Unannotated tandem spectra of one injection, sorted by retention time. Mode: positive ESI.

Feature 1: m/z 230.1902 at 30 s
strong (>30%): 100.0821 184.0181 205.0251
medium (5-30%): 84.0875 87.0001 98.9980 101.0847 105.0087 114.0966 117.0096 123.0202 131.0240 142.0925 149.0357 159.0193 166.0071 177.0303 182.0026 187.0145 189.0137 207.0223 230.1935

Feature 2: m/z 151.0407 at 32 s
strong (>30%): 86.9997 105.0093 123.0200 128.0253
medium (5-30%): 68.9901 82.0212 87.9997 88.9986 96.9941 100.0307 106.0105 107.0073 110.0142 111.0166 118.0411 125.0167 130.0245 146.0353
weak (<5%): 69.9909 101.0309 110.0408 129.0244

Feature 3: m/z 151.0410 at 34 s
strong (>30%): 87.0000 105.0102 123.0201 128.0246
medium (5-30%): 68.9899 82.0219 88.0001 88.9975 96.9958 100.0310 106.0106 107.0053 110.0143 110.0414 118.0409 125.0163 129.0278 133.0603 146.0357
weak (<5%): 69.9922 104.0560 105.0623

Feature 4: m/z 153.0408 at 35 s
strong (>30%): 68.9896 87.0004 105.0090 123.0200 128.0251
medium (5-30%): 82.0204 88.0008 88.9976 96.9944 100.0316 103.0483 104.0547 106.0107 107.0075 110.0407 118.0405 124.0201 125.0176 133.0578 135.0371 146.0355 148.0359

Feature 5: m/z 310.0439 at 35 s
strong (>30%): 219.9963 238.0072 256.0165
medium (5-30%): 84.0871 136.0824 150.0600 162.0613 201.9888 210.0134 220.9963 222.0306 239.0092 257.0163 264.0417
weak (<5%): 84.9675 147.1195 199.9920 213.1263 226.0268 254.0575 265.9984

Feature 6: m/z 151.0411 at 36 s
strong (>30%): 86.9998 105.0099 123.0200 128.0244
medium (5-30%): 68.9894 82.0215 88.0017 88.9971 96.9955 100.0297 104.0568 105.0651 106.0111 107.0067 110.0154 110.0420 118.0403 124.0203 133.0563 134.0644 135.0355 146.0361

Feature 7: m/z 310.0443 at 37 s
strong (>30%): 219.9963 238.0066 256.0170
medium (5-30%): 84.0892 136.0799 150.0620 162.0600 178.0570 199.9966 201.9870 220.9978 222.0286 239.0079 250.0213 254.0547 257.0211 264.0435
weak (<5%): 162.0249 192.0009 214.0451 236.0297 238.0479

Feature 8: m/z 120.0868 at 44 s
strong (>30%): 91.0612 95.0559 103.0610 105.0506
medium (5-30%): 77.0462 93.0756 102.0518 104.0633 106.0538 118.0701 120.0873

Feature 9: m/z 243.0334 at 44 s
strong (>30%): 162.0605 208.0343
medium (5-30%): 106.0721 116.0552 134.0643 144.0510 150.0606 151.0640 163.0625 172.0131 188.0396 190.0230 199.0454 200.0067 207.0252 219.9952 225.0329 226.0422 236.0252 238.0058
weak (<5%): 107.0547 222.0302

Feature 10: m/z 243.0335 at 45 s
strong (>30%): 162.0602
medium (5-30%): 116.0549 127.0561 132.0479 134.0654 144.0517 150.0600 151.0633 163.0629 172.0137 188.0391 190.0217 208.0317 218.0162 226.0431 236.0281 238.0057
weak (<5%): 107.0563 185.0461 200.0080 219.9949

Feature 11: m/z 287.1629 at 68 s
strong (>30%): 146.0658 188.0753
medium (5-30%): 84.0885 118.0706 130.0722 132.0860 143.0801 144.0860 147.0672 157.0811 158.0880 159.0958 170.0636 189.0836 206.1226 222.0100 234.9520 263.9078 264.9157 284.0513
weak (<5%): 86.1038 204.0051

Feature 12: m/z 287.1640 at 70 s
strong (>30%): 146.0658 188.0757
medium (5-30%): 84.0879 118.0712 130.0724 132.0864 143.0777 144.0852 147.0689 155.0866 157.0794 158.0867 159.0980 170.0657 189.0762 204.0019 222.0120 234.9519 240.0218 244.9379 245.9053 263.9069

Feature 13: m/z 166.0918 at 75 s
strong (>30%): 84.9668 103.0604 120.0865
medium (5-30%): 79.0626 91.0619 102.9768 104.0640 105.0512 116.0539 117.0645 118.0685 120.9890 121.0916 128.0585 133.9864 142.9908 144.0490 145.0575 146.0665 148.0477 161.0510
weak (<5%): 95.0566

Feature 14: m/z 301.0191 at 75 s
strong (>30%): 185.0866 186.0952 221.0629
medium (5-30%): 108.0734 146.0170 146.0681 159.0789 164.0317 182.0383 188.0720 204.0392 219.0467 222.0646 223.0610 230.9332 236.0836 246.0678 248.9435 263.9077 266.9551 268.9607 276.0827

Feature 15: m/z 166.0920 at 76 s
strong (>30%): 84.9663 103.0610 120.0868
medium (5-30%): 93.0764 95.0548 102.9770 104.0642 105.0508 116.0562 117.0631 118.0712 121.0914 128.0559 133.9856 142.9902 146.0648
weak (<5%): 140.0445

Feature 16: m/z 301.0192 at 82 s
strong (>30%): 185.0873 186.0951 221.0622
medium (5-30%): 107.0626 108.0730 110.0785 134.0681 169.0686 170.0748 187.0977 204.0378 212.9244 219.0500 222.0676 223.0585 230.9318 248.9468 258.9149 261.9141 263.9081 266.9534 276.0811

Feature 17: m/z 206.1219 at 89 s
strong (>30%): 144.0503 156.9802 162.0597 174.9895 184.9751
medium (5-30%): 84.9641 92.0561 107.0557 118.0706 120.9589 130.0699 138.9686 140.9842 144.0836 146.0655 149.0661 158.9756 158.9959 182.9860 202.9826 206.1248

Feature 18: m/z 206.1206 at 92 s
strong (>30%): 118.0704 132.0867 143.0779 144.0856 146.0654 174.9893
medium (5-30%): 84.9680 91.0609 107.0556 115.0604 117.0630 130.0718 138.9677 142.0696 144.0495 156.9804 159.0956 162.0610 170.0642 182.9873 184.9747 188.0747

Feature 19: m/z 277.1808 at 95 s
strong (>30%): 234.9553
medium (5-30%): 100.0821 118.0917 136.0820 198.9366 216.9449 235.9551 236.9531 252.9664
weak (<5%): 91.0620 213.9274

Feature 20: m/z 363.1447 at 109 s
strong (>30%): 304.0962
medium (5-30%): 84.0879 86.0425 86.1026 150.0601 176.0753 232.1140 233.0974 260.1094 261.1071 278.1174 305.0985 310.9195 336.9160 337.2062 338.9173
weak (<5%): 323.8741

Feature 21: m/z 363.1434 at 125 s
strong (>30%): 260.1071 278.1160 304.0966
medium (5-30%): 86.0422 176.0734 219.0822 276.1011 279.1223 305.1010
weak (<5%): 86.1023 150.0605 232.1125 300.8980 338.9069

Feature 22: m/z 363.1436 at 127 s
strong (>30%): 260.1062 278.1183 304.0963
medium (5-30%): 86.0418 111.0613 113.0782 232.1133 261.1181 279.1204 305.0959 337.2047
weak (<5%): 141.0723 150.0598 167.1115 282.0349

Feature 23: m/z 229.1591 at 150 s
strong (>30%): 86.1036 116.0770
medium (5-30%): 70.0732 107.0569 149.0591 174.9900
weak (<5%): 123.0511

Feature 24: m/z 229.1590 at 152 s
strong (>30%): 86.1041 116.0766
medium (5-30%): 70.0732 72.0888 84.0856 123.0495 149.0645 174.9923 210.0783
weak (<5%): 227.1043

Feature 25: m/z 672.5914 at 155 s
strong (>30%): 138.0613 334.1893 353.1135 480.2454 626.3047
medium (5-30%): 85.0349 111.0510 126.0596 129.0608 144.0711 147.0695 168.0702 186.0818 204.0909 272.0890 335.1960 426.1426 481.2427 499.1638 499.6767 523.1362 627.3057

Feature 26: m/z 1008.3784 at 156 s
strong (>30%): 1008.3807
medium (5-30%): 129.0612 138.0610 186.0806 204.0903 334.1867 626.2985 705.2151
weak (<5%): 126.0588 144.0709 162.0601 168.0702 208.0626 426.1553 474.1561 480.2513 580.2438 644.3209 706.2078 847.3963 1005.4924

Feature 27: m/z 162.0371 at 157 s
strong (>30%): 89.0459 116.0554 134.0658 144.0505
medium (5-30%): 91.0606 105.0525 106.0717 107.0556 117.0602 133.0582 145.0556 146.0654
weak (<5%): 79.0610

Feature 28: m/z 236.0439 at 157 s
strong (>30%): 162.0603
medium (5-30%): 116.0562 134.0652 144.0501 161.0526 163.0643 176.0755 192.0377 202.0227 210.0490 220.0343 228.0581
weak (<5%): 133.0562 178.0558 208.0638 233.9899

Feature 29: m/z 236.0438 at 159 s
strong (>30%): 162.0603
medium (5-30%): 116.0551 134.0660 144.0504 163.0629 192.0388 202.0217 210.0489 220.0325 228.0589
weak (<5%): 208.0083

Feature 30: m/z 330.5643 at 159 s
strong (>30%): 162.0605 282.0325
medium (5-30%): 163.0634 202.0222 208.0650 210.0483 220.0326 228.0589 238.0430 246.0117 254.0375 256.0529 264.0223 300.0427
weak (<5%): 144.0500 192.0384

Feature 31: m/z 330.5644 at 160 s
strong (>30%): 162.0605 282.0325
medium (5-30%): 163.0635 202.0226 208.0648 210.0484 220.0330 228.0587 238.0428 246.0120 254.0376 256.0533 264.0219 300.0429
weak (<5%): 144.0503 190.0550 192.0383

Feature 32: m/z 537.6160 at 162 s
strong (>30%): 162.0605 190.0549 208.0652 282.0321 453.0634
medium (5-30%): 163.0639 209.0679 246.0121 264.0225 283.0347 300.0425 454.0668 471.0733 472.0752
weak (<5%): 191.0587

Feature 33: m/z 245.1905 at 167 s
strong (>30%): 162.0608
medium (5-30%): 84.0890 86.1036 116.0555 134.0664 136.0828 144.0509 155.1233 163.0647 192.0398 202.0218 208.0349 210.0485 218.0160 220.0337 228.0593 236.0270 238.0433
weak (<5%): 190.0228 226.0450

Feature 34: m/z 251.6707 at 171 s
strong (>30%): 234.9560 249.1639
medium (5-30%): 70.0714 84.0887 86.1026 103.0597 120.0887 130.0702 146.0636 147.1214 203.1564 216.9458 250.1671
weak (<5%): 110.0758 130.0937 131.0949 148.0868 151.1297 152.8210 189.1424 207.0766 235.9577

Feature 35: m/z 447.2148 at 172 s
strong (>30%): 145.0341 177.0596
medium (5-30%): 146.0370 149.0657 175.0429 178.0638 311.0963

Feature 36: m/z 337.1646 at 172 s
strong (>30%): 206.1217 234.1286
medium (5-30%): 84.0893 86.0420 107.0558 110.0788 129.1105 136.0842 147.1205 162.0599 235.1280 282.0302 294.1880 319.2074
weak (<5%): 86.1047 100.0820 114.0968 120.0851 137.1129 147.0606 207.1272 322.2033

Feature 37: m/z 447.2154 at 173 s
strong (>30%): 145.0340 177.0596
medium (5-30%): 162.0608 175.0447 178.0629 311.0964 359.1180
weak (<5%): 146.0383 149.0659

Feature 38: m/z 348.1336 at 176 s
strong (>30%): 132.0500 244.1129 330.1230 348.1334
medium (5-30%): 84.0876 105.0637 129.1083 133.0563 216.1178 245.1156 248.1446 300.0169 313.0944 328.0131 329.1189 331.1264
weak (<5%): 110.0765 155.0882 162.0594 176.0763

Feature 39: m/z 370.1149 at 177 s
strong (>30%): 179.1229 350.2087 351.2129 370.1136
medium (5-30%): 84.0875 110.0762 126.0961 129.1087 130.0902 137.0766 151.1300 172.1015 176.0853 180.1269 262.1960 263.1800 305.2079 308.2031 324.1919 352.2159 367.2383 368.2365

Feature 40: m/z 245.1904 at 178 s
strong (>30%): 86.1037
medium (5-30%): 84.0885 87.1114 96.0521 103.0600 107.0529 110.0789 112.1192 120.0860 124.0798 130.0691 131.0908 132.1090 140.0589 146.0658 155.1247 162.0605 187.1010 210.0469 237.0933 238.0424 243.0910

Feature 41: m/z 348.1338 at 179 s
strong (>30%): 132.0499 244.1132 330.1234 348.1334
medium (5-30%): 84.0863 86.1034 105.0646 110.0787 120.0852 129.1089 136.0808 146.0656 188.0966 248.1421 249.1304 284.0215 300.0128 302.0308 328.0098 329.1142 330.0232 331.1266

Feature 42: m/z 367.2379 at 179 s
strong (>30%): 179.1230 262.1953 350.2112 367.2373
medium (5-30%): 84.0881 110.0778 126.0970 130.0920 136.0802 137.0760 162.0600 172.1004 180.1273 236.1304 263.1817 281.1513 304.2050 308.2005 330.1248 348.1357 349.2244 351.2160

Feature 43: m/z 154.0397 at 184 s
strong (>30%): 128.0554 129.0627 130.0693 132.0497 146.0654
medium (5-30%): 102.0540 104.0556 117.0644 118.0681 133.0566 144.0497 145.0575
weak (<5%): 91.0608

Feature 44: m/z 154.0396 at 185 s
strong (>30%): 128.0551 129.0624 132.0493 146.0657
medium (5-30%): 102.0533 104.0556 117.0630 130.0705 133.0554 144.0508
weak (<5%): 105.0504 145.0547

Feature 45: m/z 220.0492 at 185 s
strong (>30%): 128.0557 146.0649 156.0604 202.0228
medium (5-30%): 107.0553 118.0697 120.0885 129.0548 132.0505 134.0646 144.0492 147.0678 160.0271 162.0609 169.0356 174.0249 184.0104 184.0551 186.0273 192.0391 194.0527 210.0500

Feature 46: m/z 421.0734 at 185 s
strong (>30%): 248.0274 266.0378
medium (5-30%): 110.0782 130.0917 136.0825 146.0653 174.0591 186.0286 204.0382 214.0509 220.0331 222.0509 230.0180 230.0455 238.0428 240.0587 267.0408 275.2170 276.2011 284.0482 321.2211 339.2306

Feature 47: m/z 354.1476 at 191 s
strong (>30%): 130.0712 150.0609 152.0762 163.0925 225.0910 249.1060
medium (5-30%): 86.1022 122.0682 124.0817 134.0660 136.0806 159.0962 181.1034 207.0799 214.1111 263.1210 267.1185 275.1217 280.1212 281.1307 292.1480 293.1327

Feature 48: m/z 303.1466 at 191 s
strong (>30%): 132.0869 159.0972 231.1242
medium (5-30%): 70.0725 114.0612 116.0768 130.0704 133.0884 142.0711 144.0876 160.0996 170.0664 186.1081 266.0367 303.1462
weak (<5%): 84.0871 147.1194 214.1026

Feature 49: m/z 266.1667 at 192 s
strong (>30%): 120.0877 137.0653
medium (5-30%): 72.0893 103.0609 107.0933 110.0749 121.0717 138.0679 144.0868 146.0664 149.0649 152.0198 175.1252 176.0763 177.0604 178.0387 178.0676 180.0174 191.0772 204.1436 219.0702 221.0683

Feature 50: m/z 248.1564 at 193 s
strong (>30%): 155.1227 225.0956
medium (5-30%): 84.0883 91.0619 103.0610 104.0663 107.0559 112.1189 113.0769 119.0557 120.0637 129.1461 131.0560 179.0894 182.0768 197.1002 210.0712 226.0989 229.2066 238.0444
weak (<5%): 169.1074 223.0333

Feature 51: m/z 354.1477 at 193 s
strong (>30%): 130.0707 150.0608 152.0769 163.0926 225.0910 281.1324
medium (5-30%): 110.0773 120.0870 124.0813 134.0663 136.0812 159.0981 175.0918 177.0594 207.0784 249.1068 263.1209 267.1144 275.1224 279.1175 292.1460 293.1297

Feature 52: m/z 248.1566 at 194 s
strong (>30%): 155.1234 225.0957
medium (5-30%): 84.0887 91.0618 104.0679 107.0564 112.1183 113.0775 120.0629 129.1446 131.0554 179.0905 182.0782 197.1015 205.0222 207.0864 209.0426 210.0719 223.0337 226.0992 229.2079 241.0424

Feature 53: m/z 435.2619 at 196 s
strong (>30%): 70.0738 86.1036 110.0778 145.0339 177.0596 178.0639 185.1696 199.1117 204.1391 227.1085 285.1063 303.1145 318.1802 329.1847
medium (5-30%): 120.0877 129.1086 147.1196 149.0646 215.1446 340.1873 431.2652 433.2827

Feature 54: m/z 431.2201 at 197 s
strong (>30%): 145.0345 177.0600
medium (5-30%): 86.1040 149.0659 167.0767 178.0624 429.2463
weak (<5%): 117.0397 199.1148 227.1070

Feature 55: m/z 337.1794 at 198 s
strong (>30%): 132.0868 138.0967 178.0912
medium (5-30%): 105.0762 124.0807 133.0888 136.0812 179.0937 196.1023 200.0967
weak (<5%): 117.0632 130.0704 137.0646

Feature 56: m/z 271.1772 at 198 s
strong (>30%): 107.0555 150.0733 155.1233 191.0748
medium (5-30%): 84.0875 108.0594 112.1181 113.0775 120.0869 121.0714 129.1453 133.0712 134.0769 135.0500 148.0554 151.0782 163.0809 165.0961 197.1335 206.1222 212.1806 223.0339

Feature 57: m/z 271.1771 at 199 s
strong (>30%): 107.0553 112.1188 150.0732 155.1233 191.0753
medium (5-30%): 84.0871 105.0753 108.0584 113.0765 121.0718 129.1452 135.0506 148.0571 149.0659 151.0789 163.0818 165.0966 206.1220
weak (<5%): 119.0560 133.0692 192.0780 229.2068

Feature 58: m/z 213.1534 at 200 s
strong (>30%): 135.1222
medium (5-30%): 79.0621 84.9667 91.0607 93.0762 95.0562 105.0513 105.0767 107.0919 133.1073 136.1254 149.1384

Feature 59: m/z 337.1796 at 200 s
strong (>30%): 132.0871 162.0600 178.0918
medium (5-30%): 70.0724 86.1033 105.0751 107.0557 133.0899 136.0823 138.0965 178.1254 196.1033 255.0348
weak (<5%): 100.0823 110.0776 120.0878 163.0631

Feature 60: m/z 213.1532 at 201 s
strong (>30%): 93.0768 135.1231
medium (5-30%): 79.0624 81.0777 83.0566 84.9673 91.0604 105.0496 105.0752 107.0910 133.1058 136.1261 149.1359
weak (<5%): 95.0572 97.0707 107.0579

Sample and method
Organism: Mus musculus
Instrument: impact
Preparation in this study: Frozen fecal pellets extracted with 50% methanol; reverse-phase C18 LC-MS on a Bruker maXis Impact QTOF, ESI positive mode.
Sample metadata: infection phase: post; treatment: Trypanosoma cruzi infection (CL+Luc); material: feces; latitude and longitude as deposited: 32.84 N, 117.26 W; method: LC-MS C18 positive ESI, maXis Impact; time: day 49 post-infection; extract: 50% methanol; health: Chagas disease (infected)
